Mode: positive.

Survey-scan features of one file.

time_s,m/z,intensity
890,604.567,1.5e1
890,649.635,1.2e1
891,141.000,4.8e1
891,113.015,4.3e1
891,142.988,2.4e1
891,526.532,1.3e1
891,512.537,9.1e0
891,103.962,8.1e0
891,689.675,7.1e0
892,101.072,3.0e1
892,602.547,1.6e1
892,244.878,1.4e1
892,560.506,1.3e1
892,492.441,1.2e1
892,140.995,5.3e1
892,165.994,1.8e1
892,563.543,1.2e1
892,577.557,1.2e1
892,137.961,1.1e1
892,549.526,9.1e0
893,115.962,3.3e1
893,520.493,1.7e1
893,313.901,1.1e1
894,482.468,1.9e1
894,660.635,1.6e1
894,182.195,1.4e1
894,637.617,6.1e0
894,606.595,2.3e1
894,110.019,2.2e1
894,241.881,1.5e1
894,537.528,8.1e0
895,286.910,1.8e1
895,283.281,7.1e0
896,313.275,3.7e1
896,522.494,2.7e1
896,634.634,2.0e1
896,100.959,2.0e1
896,548.505,1.9e1
896,101.506,1.8e1
896,636.624,1.5e1
896,338.344,1.4e1
896,270.092,1.0e1
896,538.538,2.8e1
896,539.198,2.5e1
896,541.194,2.4e1
896,526.524,1.7e1
896,636.631,1.7e1
896,494.454,1.4e1
897,145.955,3.7e1
897,223.992,3.3e1
897,144.979,3.3e1
897,644.611,2.0e1
897,424.355,9.1e0
897,101.962,8.8e0
897,505.256,3.0e1
897,498.498,1.2e1
897,302.985,9.1e0
898,165.989,2.8e1
898,550.524,2.4e1
898,616.578,1.2e1
898,603.554,1.0e1
898,201.974,9.1e0
898,466.438,1.5e1
898,660.617,1.5e1
898,311.257,1.3e1
898,526.536,1.3e1
899,480.454,1.9e1
899,560.512,1.4e1
899,551.520,1.3e1
899,590.560,2.0e1
899,182.191,1.8e1
899,286.915,1.5e1
899,647.608,7.4e0
900,576.543,2.6e1
900,113.963,1.8e1
900,313.905,1.5e1
900,102.508,1.2e1
900,631.581,6.5e0
900,664.660,1.6e1
900,504.462,1.4e1
900,137.963,1.3e1
900,399.311,9.1e0
901,554.561,2.6e1
901,646.607,1.8e1
901,484.495,1.7e1
901,185.986,1.2e1
901,686.661,1.0e1
901,527.522,1.0e1
901,728.572,8.1e0
901,730.527,8.1e0
901,302.979,8.1e0
901,110.020,2.7e1
901,536.521,2.5e1
901,285.914,1.4e1
902,536.508,3.0e1
902,674.651,1.6e1
902,492.460,1.5e1
902,145.959,5.2e1
902,256.921,1.8e1
902,702.656,1.2e1
